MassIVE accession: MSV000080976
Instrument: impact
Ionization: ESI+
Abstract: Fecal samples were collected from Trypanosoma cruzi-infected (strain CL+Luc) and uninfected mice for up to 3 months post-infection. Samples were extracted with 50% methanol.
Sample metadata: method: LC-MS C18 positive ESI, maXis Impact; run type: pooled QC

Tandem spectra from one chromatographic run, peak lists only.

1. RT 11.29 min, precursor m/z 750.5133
Mass	Relative intensity
117.0964	7
175.1383	4
233.1776	4
359.2244	5
380.2504	6
389.2533	4
409.2713	7
417.2654	5
438.2895	6
446.2898	4
447.2944	7
463.2867	5
467.3105	5
475.3037	4
496.3297	4
504.3340	4
505.3356	5
525.3538	6
533.3447	4
563.3766	4
621.4222	4
679.4630	7
695.4549	4
706.1525	6
706.4877	6
706.8225	4
737.5034	7
750.5143	100

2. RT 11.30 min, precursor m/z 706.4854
Mass	Relative intensity
117.0959	6
175.1376	4
186.1270	3
313.2021	3
351.2264	3
380.2480	6
389.2515	6
409.2701	7
409.7708	3
438.2895	7
438.7911	4
447.2951	9
467.3109	9
467.8138	4
496.3313	8
496.8330	4
505.3368	7
525.3539	5
525.8558	4
554.3729	3
563.3774	6
583.3947	3
621.4178	7
679.4614	8
680.4623	3
686.8052	4
687.1406	4
706.4860	100

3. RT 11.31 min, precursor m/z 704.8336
Mass	Relative intensity
117.0963	64
157.1266	30
175.1377	48
186.1290	33
313.2011	33
351.2282	29
380.2496	47
389.2534	79
409.2671	75
409.7716	30
438.2901	84
438.7925	39
447.2942	100
467.3105	89
467.8135	40
496.3331	65
496.8324	32
505.3361	68
525.3519	49
554.3744	36
563.3768	71
621.4193	77
679.4597	86
680.4626	32
686.8023	34
701.4790	44
701.8134	75
702.1461	50

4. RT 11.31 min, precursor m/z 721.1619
Mass	Relative intensity
99.0857	3
117.0960	4
175.1379	4
373.2428	3
375.2359	3
380.2489	3
389.2535	3
402.2625	4
409.2713	4
431.2807	5
433.2794	4
438.2885	5
447.2943	4
460.3041	6
467.3106	4
489.3224	5
491.3223	3
496.3319	4
505.3373	3
518.3464	4
525.3520	3
547.3641	3
563.3760	3
607.4036	3
621.4177	4
665.4447	3
679.4612	5
721.1618	100

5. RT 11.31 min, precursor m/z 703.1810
Mass	Relative intensity
117.0964	55
175.1371	44
186.1287	29
233.1783	29
313.2011	30
351.2292	33
371.2436	38
380.2495	61
389.2530	77
409.2704	78
409.7706	43
438.2905	100
438.7925	45
447.2951	92
467.3099	87
467.8127	37
496.3312	71
496.8326	30
505.3371	76
525.3526	49
525.8518	32
554.3746	36
563.3773	71
621.4181	80
679.4592	81
680.4650	28
700.2209	29
701.4801	46

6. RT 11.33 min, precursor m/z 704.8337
Mass	Relative intensity
117.0964	56
175.1370	47
186.1284	38
233.1781	34
313.2009	35
351.2263	32
371.2447	33
380.2498	57
389.2531	79
409.2694	78
409.7719	36
438.2905	100
438.7917	49
447.2943	100
467.3113	91
467.8115	50
496.3316	76
496.8319	33
505.3350	93
525.3502	55
525.8545	38
554.3727	47
563.3762	81
621.4182	80
622.4207	32
679.4608	91
680.4640	39
701.8159	45

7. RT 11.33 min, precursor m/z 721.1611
Mass	Relative intensity
117.0963	4
175.1368	3
373.2392	3
380.2489	3
389.2547	3
402.2607	4
409.2692	4
431.2831	5
433.2787	4
438.2910	5
447.2949	4
460.3053	5
460.8059	3
467.3111	5
489.3239	4
491.3228	4
496.3307	4
505.3362	4
518.3456	3
525.3532	3
547.3636	3
549.3635	3
563.3766	3
607.4033	3
621.4172	4
665.4464	3
679.4594	4
721.1620	100

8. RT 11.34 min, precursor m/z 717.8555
Mass	Relative intensity
117.0960	76
175.1375	56
373.2405	56
375.2382	50
380.2481	64
389.2537	68
402.2618	79
409.2691	73
431.2820	93
433.2799	62
438.2903	85
447.2943	89
460.3045	100
467.3114	80
489.3245	83
489.8272	50
491.3213	50
496.3333	61
505.3373	64
518.3441	66
525.3525	48
547.3651	49
549.3615	64
563.3765	71
607.4014	46
621.4169	74
665.4449	68
679.4589	78

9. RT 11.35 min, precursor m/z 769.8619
Mass	Relative intensity
99.0857	3
117.0965	5
157.1267	4
175.1378	3
226.9566	3
233.1776	3
405.2488	3
409.2719	4
417.2664	4
438.2905	3
446.2899	4
447.2939	5
463.2911	3
467.3101	4
475.3086	4
496.3319	3
504.3327	6
505.3354	5
525.3494	3
533.3502	4
562.3670	3
563.3757	4
720.8318	4
721.1705	4
721.4967	3
737.5066	3
753.5015	4
769.8612	100

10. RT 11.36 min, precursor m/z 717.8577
Mass	Relative intensity
117.0959	74
175.1379	55
186.1293	54
373.2427	60
375.2379	63
380.2501	59
389.2541	82
402.2621	75
409.2697	86
431.2820	100
433.2806	61
438.2885	81
447.2955	79
460.3033	98
467.3143	94
489.3242	95
491.3210	64
496.3328	84
505.3360	71
518.3462	73
525.3543	53
547.3666	66
549.3616	58
563.3793	70
607.4054	63
621.4218	72
665.4471	77
679.4615	96

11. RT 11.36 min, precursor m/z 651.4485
Mass	Relative intensity
133.0927	57
157.1299	83
175.1366	57
177.1180	71
226.9550	74
389.2473	66
402.2632	58
417.2649	81
446.2824	95
461.3000	76
467.3115	59
496.3291	60
497.3275	73
525.3558	58
533.3484	58
534.3469	61
547.3684	56
554.3758	59
555.3641	63
563.3612	83
584.3943	74
621.4189	59
648.4382	85
648.6851	59
648.9337	66
649.1862	85
649.4460	90
651.4464	100

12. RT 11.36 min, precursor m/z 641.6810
Mass	Relative intensity
87.0497	3
117.0941	3
175.1384	4
177.1156	4
226.9560	4
373.2456	3
388.2490	4
389.2577	3
395.2513	4
410.2636	4
424.7739	3
453.2969	3
453.7954	3
467.3112	3
468.3022	4
482.3159	4
490.3243	4
504.3310	4
519.3314	3
525.3543	3
534.3406	3
540.3614	4
548.3555	4
563.3681	3
609.3901	3
638.1715	3
638.4257	4
641.6815	100

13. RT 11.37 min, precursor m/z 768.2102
Mass	Relative intensity
99.0857	85
117.0954	95
157.1265	60
175.1383	92
226.9549	81
233.1802	69
389.2528	67
417.2706	100
438.2911	55
438.7947	60
447.2936	75
467.3138	77
475.3080	71
496.3307	78
504.3300	75
505.3383	94
533.3554	75
562.3732	75
621.4211	56
679.4607	79
695.4590	58
720.8315	61
721.1612	56
737.4983	78
753.5001	79
764.8528	67
765.1834	82
765.5198	57

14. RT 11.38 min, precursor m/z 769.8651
Mass	Relative intensity
99.0862	3
117.0974	5
157.1273	3
175.1393	4
233.1816	3
380.2509	3
388.2470	3
389.2527	4
405.2524	3
417.2698	3
438.2939	5
446.2902	5
447.2984	4
463.2908	3
467.3156	4
475.3073	5
496.3322	4
504.3310	5
533.3533	3
533.8524	3
562.3779	3
563.3801	4
679.4591	3
695.4570	3
720.8363	3
721.1660	4
737.5045	3
769.8647	100

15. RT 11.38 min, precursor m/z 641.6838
Mass	Relative intensity
89.0652	3
117.0956	3
133.0908	5
226.9554	3
233.1798	3
337.2183	2
381.2394	3
389.2587	3
410.2622	3
431.2887	3
432.2799	2
447.2852	3
453.2973	5
460.3041	3
467.3185	3
468.3070	4
482.3175	3
483.3171	3
489.3280	4
496.3302	4
505.3261	3
511.3391	3
512.8305	3
533.3448	5
540.3649	4
562.3745	3
577.3865	5
641.6849	100

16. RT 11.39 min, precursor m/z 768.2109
Mass	Relative intensity
117.0963	99
157.1288	69
175.1380	100
186.1279	46
233.1793	51
388.2502	49
389.2548	52
405.2528	40
417.2679	49
438.2945	69
446.2901	67
446.7905	40
447.2972	60
463.2957	51
467.3135	57
475.3084	67
496.3335	50
504.3305	57
505.3393	58
521.3341	42
533.3575	39
563.3857	40
621.4191	64
637.4168	39
679.4617	53
695.4609	42
737.5044	65
753.4956	44

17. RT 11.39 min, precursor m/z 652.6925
Mass	Relative intensity
117.0959	4
177.1170	3
373.2452	3
380.2514	4
389.2482	3
409.2678	3
431.2791	4
432.2806	4
438.2972	4
447.2958	4
460.3046	5
467.3058	4
496.3390	5
497.8351	3
518.3402	3
525.3593	4
526.3586	3
527.3364	3
533.3478	3
540.3655	3
554.3748	4
554.8709	3
576.3845	3
583.3989	3
584.3926	4
614.3973	3
625.3792	3
652.6909	100

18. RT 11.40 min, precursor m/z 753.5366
Mass	Relative intensity
117.0972	53
157.1273	39
175.1378	66
186.1293	42
395.2549	45
419.2643	40
438.2935	38
447.2972	37
467.3143	48
482.3227	43
482.8214	35
496.3342	42
505.3377	42
511.3389	53
563.3868	38
593.3878	39
621.4247	36
651.4324	43
679.4641	38
706.1592	91
706.4908	100
706.8245	60
735.5070	35
737.5118	49
750.1778	65
750.5170	97
750.8513	62
751.1868	41

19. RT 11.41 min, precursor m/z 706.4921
Mass	Relative intensity
117.0973	5
175.1387	3
186.1300	3
313.2050	2
351.2315	3
380.2528	5
380.7543	2
389.2560	6
409.2730	7
409.7745	3
438.2945	7
438.7955	4
447.2985	8
467.3145	7
467.8152	4
496.3365	6
496.8365	3
505.3408	6
525.3580	4
525.8609	3
554.3776	3
554.8806	2
563.3815	6
583.3983	2
621.4263	6
679.4672	7
680.4696	3
706.4927	100

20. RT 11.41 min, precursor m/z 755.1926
Mass	Relative intensity
117.0971	6
175.1401	3
233.1812	3
380.2523	3
395.2565	3
409.2757	4
419.2676	4
424.2771	3
438.2922	4
447.2994	3
453.3003	5
453.8014	4
467.3142	3
477.3103	3
482.3199	4
496.3399	4
505.3385	4
511.3395	4
525.3572	3
540.3618	4
563.3843	3
679.4677	4
706.1604	6
706.4919	7
706.8268	5
709.4760	3
737.5085	3
755.1915	100

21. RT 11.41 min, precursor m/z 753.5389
Mass	Relative intensity
117.0975	85
175.1385	78
233.1807	45
361.2273	50
419.2693	61
424.2803	53
438.2951	70
447.3009	53
453.2991	62
467.3185	47
477.3093	45
482.3192	57
496.3369	71
505.3409	45
511.3390	60
525.3577	47
540.3625	50
563.3786	49
621.4252	53
679.4661	47
706.1613	97
706.4918	100
706.8239	72
709.4796	54
737.5117	60
750.1808	48
750.5225	94
750.8460	60

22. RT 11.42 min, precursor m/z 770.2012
Mass	Relative intensity
117.0962	5
165.1075	3
175.1380	5
389.2581	4
409.2718	4
417.2723	6
438.2969	6
446.2906	5
447.2940	5
463.2907	4
467.3152	5
475.3139	6
475.8138	4
496.3372	4
504.3320	7
505.3441	6
521.3384	3
525.3566	5
533.3574	5
562.3750	6
563.3787	5
591.3968	4
621.4212	4
679.4668	5
706.4961	5
737.5070	5
753.5070	4
770.2016	100

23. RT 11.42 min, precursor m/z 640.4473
Mass	Relative intensity
87.0502	65
117.0975	100
133.0920	78
347.2081	58
371.2434	68
380.2460	58
409.2759	57
409.7735	62
424.2772	50
438.2892	56
439.2790	57
446.2889	58
460.8044	56
467.8132	46
482.8254	46
489.3331	51
496.3362	84
496.8403	51
505.3304	58
526.3599	53
526.8539	50
540.3582	48
562.3738	50
569.3815	60
570.3754	50
621.4188	55
638.1829	45
638.4302	52

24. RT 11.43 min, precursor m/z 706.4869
Mass	Relative intensity
117.0961	4
175.1372	3
186.1290	2
233.1787	2
313.2021	2
331.2115	2
351.2285	3
371.2429	2
380.2485	5
389.2534	6
409.2701	6
409.7726	3
438.2910	8
438.7937	4
447.2947	7
467.3131	7
467.8138	4
496.3321	6
496.8354	4
505.3360	6
525.3533	4
525.8545	2
554.3730	3
563.3777	5
621.4193	7
679.4622	7
680.4654	3
706.4869	100

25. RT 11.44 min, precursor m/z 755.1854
Mass	Relative intensity
99.0854	3
117.0957	3
157.1276	3
175.1369	4
380.2489	4
389.2543	4
395.2533	4
409.2691	3
419.2666	4
424.2760	4
438.2928	3
447.2941	4
453.2933	4
467.3102	3
482.3174	5
496.3359	3
505.3383	4
511.3352	3
525.3526	3
540.3547	3
554.3725	3
621.4189	3
679.4594	4
706.1535	5
706.4824	5
706.8188	3
737.5035	5
755.1859	100

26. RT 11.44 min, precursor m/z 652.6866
Mass	Relative intensity
117.0955	5
158.9694	4
166.0945	4
226.9541	7
313.1997	4
373.2407	4
380.2511	4
393.2106	4
409.2686	7
409.7709	5
417.2674	4
433.2835	4
438.2877	8
438.7915	4
447.2912	5
467.3084	5
489.3243	7
496.3293	10
497.3192	4
505.3316	4
525.3549	4
547.3690	4
554.3766	6
554.8734	4
621.4108	5
625.3804	4
650.4262	4
652.6887	100

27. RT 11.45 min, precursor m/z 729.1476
Mass	Relative intensity
108.0920	2
117.0989	2
175.1375	3
226.9544	3
438.2935	2
563.3799	2
688.9656	2
705.4647	2
706.1526	91
706.4879	100
706.8211	70
707.1561	31
707.4897	14
707.8229	5
710.9647	3
711.2222	4
711.4783	4
711.7320	2
725.1564	3
725.4980	62
725.8333	82
725.9861	2
726.1669	57
726.2544	3
726.5016	33
726.8425	10
727.1734	3
727.4778	7

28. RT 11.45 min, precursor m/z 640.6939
Mass	Relative intensity
87.0498	48
117.0975	52
157.1248	56
175.1364	46
389.2328	48
390.8601	44
409.2679	90
431.2908	100
433.2807	53
438.2920	79
438.7960	53
446.2860	59
447.2819	56
463.2951	49
467.3063	64
476.2986	54
489.3216	79
496.3315	83
496.8339	43
497.3308	48
504.3314	43
505.3385	47
525.3618	54
540.3538	42
554.3708	71
554.8729	63
581.3516	50
621.4236	61

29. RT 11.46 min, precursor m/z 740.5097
Mass	Relative intensity
117.0972	5
175.1372	4
373.2413	4
389.2516	3
402.2589	5
402.7649	4
409.2697	4
431.2836	5
438.2939	6
438.7920	4
447.2959	5
460.3045	5
467.3077	4
489.3190	4
496.3358	5
505.3371	3
518.3467	4
563.3757	4
607.4050	4
621.4148	4
665.4447	4
679.4606	4
720.8263	12
721.1650	9
721.4949	6
723.4847	4
737.5020	5
740.5099	100

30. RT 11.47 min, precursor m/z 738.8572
Mass	Relative intensity
117.0967	32
157.1266	19
175.1381	27
373.2407	21
380.2494	18
402.2616	23
409.2693	23
431.2831	30
433.2800	24
438.2918	19
447.2949	21
460.3032	24
467.3124	25
489.3240	29
496.3350	17
505.3333	22
518.3443	22
547.3685	18
563.3755	25
621.4195	24
679.4642	23
720.8273	44
721.1619	38
723.4877	25
735.5020	81
735.8367	100
736.1763	71
736.4965	44

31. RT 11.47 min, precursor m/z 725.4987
Mass	Relative intensity
117.0966	8
175.1370	7
186.1277	7
380.2487	9
389.2529	9
409.2718	11
438.2928	11
438.7936	7
447.2942	11
467.3137	9
496.3300	9
496.8351	7
505.3323	9
525.3538	6
563.3790	6
621.4182	10
679.4611	10
706.1522	62
706.4886	67
706.8217	40
707.1553	20
721.4982	10
721.8322	48
722.1647	25
722.2271	11
722.4921	16
722.7319	6
725.4981	100

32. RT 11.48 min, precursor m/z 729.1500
Mass	Relative intensity
117.0956	1
226.9543	1
438.2957	2
447.2925	1
467.3100	1
688.9657	2
706.1512	50
706.4861	53
706.8214	34
707.1550	17
707.4918	8
707.8236	3
708.1683	1
711.2279	3
711.4778	2
711.7283	1
725.1634	2
725.4105	1
725.4984	65
725.6460	1
725.8346	100
725.9802	2
726.0558	2
726.1686	77
726.5035	39
726.8373	15
727.1685	4
727.4760	6

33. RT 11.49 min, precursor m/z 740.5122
Mass	Relative intensity
117.0965	5
175.1379	4
380.2508	4
389.2543	4
402.2649	4
409.2740	5
431.2859	5
433.2834	4
438.2915	6
447.2952	5
460.3055	6
467.3149	5
489.3286	5
496.3360	5
505.3395	5
518.3490	5
525.3564	4
547.3672	4
563.3785	3
576.3906	4
621.4201	4
665.4467	3
679.4655	4
720.8329	5
721.1638	3
721.4970	4
737.5040	6
740.5125	100

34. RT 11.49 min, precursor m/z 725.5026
Mass	Relative intensity
117.0965	6
175.1376	6
380.2511	6
389.2563	6
409.2705	9
438.2935	9
447.2976	10
467.3129	11
467.8166	7
496.3329	10
496.8362	5
505.3386	9
525.3570	8
554.3798	7
563.3834	6
583.3997	5
621.4219	8
679.4630	10
706.1562	39
706.4886	40
706.8253	24
707.1617	9
707.4916	5
721.8350	20
722.1695	13
722.2355	6
722.4952	9
725.5010	100

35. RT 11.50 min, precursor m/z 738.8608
Mass	Relative intensity
117.0968	62
157.1287	48
175.1380	45
375.2407	50
389.2547	48
402.2647	54
409.2709	56
431.2845	72
433.2804	50
438.2919	50
447.2956	68
460.3077	61
467.3138	57
489.3270	57
496.3354	58
505.3407	44
518.3476	57
549.3656	44
563.3798	48
607.4091	44
665.4527	45
679.4664	50
720.8322	47
735.5051	100
735.8403	94
736.1740	62
736.5014	64
736.7463	59

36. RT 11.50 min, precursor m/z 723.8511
Mass	Relative intensity
87.0493	5
117.0969	9
175.1380	8
380.2517	4
389.2559	6
409.2718	7
438.2930	9
438.7946	5
447.2971	9
467.3108	9
467.8162	4
496.3351	7
505.3397	7
525.3564	6
525.8610	4
554.3755	5
563.3792	6
621.4203	6
679.4645	8
706.1529	19
706.4901	15
706.8270	9
720.8309	79
721.1665	100
721.5002	64
721.8344	31
722.1719	15
722.2347	4

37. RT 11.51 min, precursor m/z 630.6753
Mass	Relative intensity
90.9819	3
158.9702	5
175.1381	4
226.9551	17
367.2225	2
389.2531	3
402.2639	4
403.2570	2
409.2729	5
432.2765	2
438.2978	3
447.2983	3
460.3023	3
460.8158	3
467.3122	3
468.3030	2
482.3188	2
496.3253	3
496.8394	2
497.3364	3
512.8397	2
525.3512	4
525.8569	3
547.8646	3
548.3530	3
595.3699	3
621.4259	3
630.6760	100

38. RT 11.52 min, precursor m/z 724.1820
Mass	Relative intensity
87.0498	8
117.0963	11
175.1380	10
380.2492	8
389.2529	11
409.2717	14
438.2912	13
438.7947	8
447.2943	12
467.3128	15
467.8132	8
496.3340	8
496.8344	8
505.3368	10
525.3526	12
563.3779	13
621.4178	11
679.4636	13
706.1520	32
706.4879	27
706.8203	17
720.8281	69
721.1633	100
721.4969	73
721.8312	36
722.1667	15
722.2281	8
722.4897	7

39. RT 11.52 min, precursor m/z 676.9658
Mass	Relative intensity
117.0956	68
133.0919	38
175.1368	37
396.2464	41
409.2701	37
410.2647	33
431.2792	62
460.3011	32
467.3063	36
475.3047	34
489.3270	38
497.3291	44
505.3311	32
525.3502	52
525.8558	31
526.3474	37
533.3552	51
548.3540	32
555.3649	39
583.8995	33
584.3822	36
599.3989	34
674.4485	75
674.7021	82
674.9506	92
675.2054	45
675.4461	42
676.9604	100

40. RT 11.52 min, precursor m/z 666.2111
Mass	Relative intensity
117.0966	17
158.9696	15
175.1389	14
226.9569	47
380.2556	19
405.2452	15
409.2697	21
419.2661	18
438.2912	20
447.2911	14
453.2991	17
467.3163	21
496.3260	24
504.3271	15
511.3389	14
525.3500	21
525.8490	17
533.3532	21
554.3749	21
562.3730	16
563.3715	25
663.4438	64
663.6910	53
663.9421	74
664.1943	38
664.4407	34
666.2097	100

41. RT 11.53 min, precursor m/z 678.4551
Mass	Relative intensity
99.0861	5
117.0986	7
361.2218	4
374.2272	4
409.2712	4
410.2620	6
424.2719	5
439.2812	7
447.2937	5
490.3138	5
496.3318	5
496.8362	4
511.3391	5
512.3336	5
526.3440	5
534.3419	4
541.3464	5
547.3716	5
554.3717	5
554.8697	5
569.3706	4
583.3815	5
591.3834	4
621.4109	5
667.4156	4
675.4426	5
675.9543	7
678.4573	100

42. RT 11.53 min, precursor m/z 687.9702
Mass	Relative intensity
117.0973	41
133.0911	51
216.9227	31
226.9531	31
233.1813	27
380.2533	32
438.2893	54
447.2907	29
460.3066	29
461.2972	44
467.3078	27
490.3113	27
496.3305	49
505.3287	31
525.3513	35
533.3502	32
562.3696	26
563.3801	27
563.8567	27
584.3829	26
667.4485	44
667.7070	35
679.4507	33
684.9558	35
685.1968	31
686.1246	69
686.4564	100
687.9773	28

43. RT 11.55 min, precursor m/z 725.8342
Mass	Relative intensity
117.0965	5
157.1084	3
175.1377	3
186.1282	4
313.2000	3
380.2507	6
389.2542	5
409.2701	9
409.7711	3
438.2907	9
438.7930	3
447.2941	8
467.3114	8
467.8132	5
496.3327	8
496.8338	4
505.3377	6
525.3539	6
554.3744	4
563.3774	5
583.3927	3
583.8926	3
621.4205	7
679.4604	7
706.1537	11
706.4860	11
706.8219	6
725.8343	100

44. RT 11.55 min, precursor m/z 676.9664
Mass	Relative intensity
117.0958	42
133.0901	29
402.2616	45
409.2729	29
417.2624	39
438.2869	44
446.2869	32
454.2887	28
482.3171	30
490.3245	29
496.3315	36
504.3332	28
518.3464	34
525.3445	36
533.3583	36
547.3655	33
555.3696	30
591.3892	39
620.4141	27
635.4282	28
642.4296	29
651.4294	29
656.4380	29
674.4586	42
674.6977	49
674.9533	40
675.4552	60
676.9607	100

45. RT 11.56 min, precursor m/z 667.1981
Mass	Relative intensity
87.0508	4
117.0969	5
133.0910	6
158.9698	7
175.1378	4
226.9545	13
380.2509	5
388.2436	4
410.2593	5
438.2898	6
453.2966	5
460.3104	5
461.2933	4
467.3096	6
475.3113	6
496.3334	6
497.3286	5
525.3560	6
533.3517	4
554.3719	5
583.3954	4
583.8940	4
584.3974	4
591.3928	4
663.6951	7
663.9380	7
664.1977	8
667.1981	100

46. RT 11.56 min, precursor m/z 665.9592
Mass	Relative intensity
117.0946	18
158.9697	35
226.9554	56
389.2544	19
395.2578	23
409.2718	25
424.2735	20
438.2926	21
446.2924	21
447.2901	33
467.3135	33
468.3060	22
496.3320	31
504.3233	21
505.3299	22
525.3558	35
526.3417	19
548.3516	19
554.3829	20
570.3759	19
663.4415	48
663.6885	93
663.9387	47
664.1949	24
664.4359	22
665.9556	100

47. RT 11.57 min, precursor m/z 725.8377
Mass	Relative intensity
117.0970	5
175.1385	3
186.1291	3
380.2504	5
389.2558	5
409.2710	9
409.7744	4
438.2922	8
438.7943	5
447.2975	7
467.3136	8
467.8160	4
496.3364	7
496.8375	4
505.3392	6
525.3571	5
525.8564	3
554.3752	4
554.8784	3
563.3792	5
583.3969	3
612.4161	3
621.4261	6
679.4637	7
706.1545	5
706.4914	6
706.8238	3
725.8374	100

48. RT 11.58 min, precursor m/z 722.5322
Mass	Relative intensity
117.0966	57
157.1105	27
175.1389	48
186.1298	44
233.1804	37
313.2041	37
351.2301	49
380.2502	65
389.2543	65
409.2715	96
409.7763	32
438.2934	100
438.7934	49
447.2966	78
467.3152	100
467.8131	53
496.3361	75
496.8369	26
505.3371	70
525.3558	54
525.8572	40
554.3775	52
563.3798	65
583.4009	34
621.4210	79
679.4654	71
680.4681	25
720.8300	89

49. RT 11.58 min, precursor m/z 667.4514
Mass	Relative intensity
117.0987	5
133.0912	5
158.9692	7
226.9558	16
405.2552	4
409.2709	7
417.2715	5
438.2901	8
447.2906	5
467.3125	9
496.3349	7
496.8367	5
497.3225	5
504.3308	4
525.3558	5
525.8524	5
554.3834	5
554.8839	6
555.3732	4
563.3740	6
570.3798	5
583.4020	6
621.4224	7
663.9435	5
667.4508	100

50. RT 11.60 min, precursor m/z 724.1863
Mass	Relative intensity
117.0975	68
157.1281	30
175.1389	57
186.1294	34
233.1801	31
351.2317	34
380.2523	55
389.2540	57
409.2739	70
409.7738	35
438.2938	89
438.7950	46
447.2975	100
467.3147	85
467.8159	43
496.3362	75
505.3396	69
525.3568	60
554.3777	51
563.3826	67
621.4227	78
679.4659	67
680.4689	31
706.1545	31
706.4916	31
720.8368	34
721.1677	60
721.4953	44

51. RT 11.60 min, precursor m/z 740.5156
Mass	Relative intensity
117.0971	4
175.1396	3
373.2426	3
380.2517	3
389.2573	3
402.2642	4
409.2739	5
431.2847	5
433.2832	3
438.2937	4
447.2987	4
460.3072	5
460.8084	3
467.3143	4
489.3276	4
491.3252	3
496.3358	4
505.3387	3
518.3478	3
547.3685	3
563.3829	3
607.4113	3
621.4205	3
665.4510	3
679.4678	3
723.4911	4
737.5067	5
740.5159	100
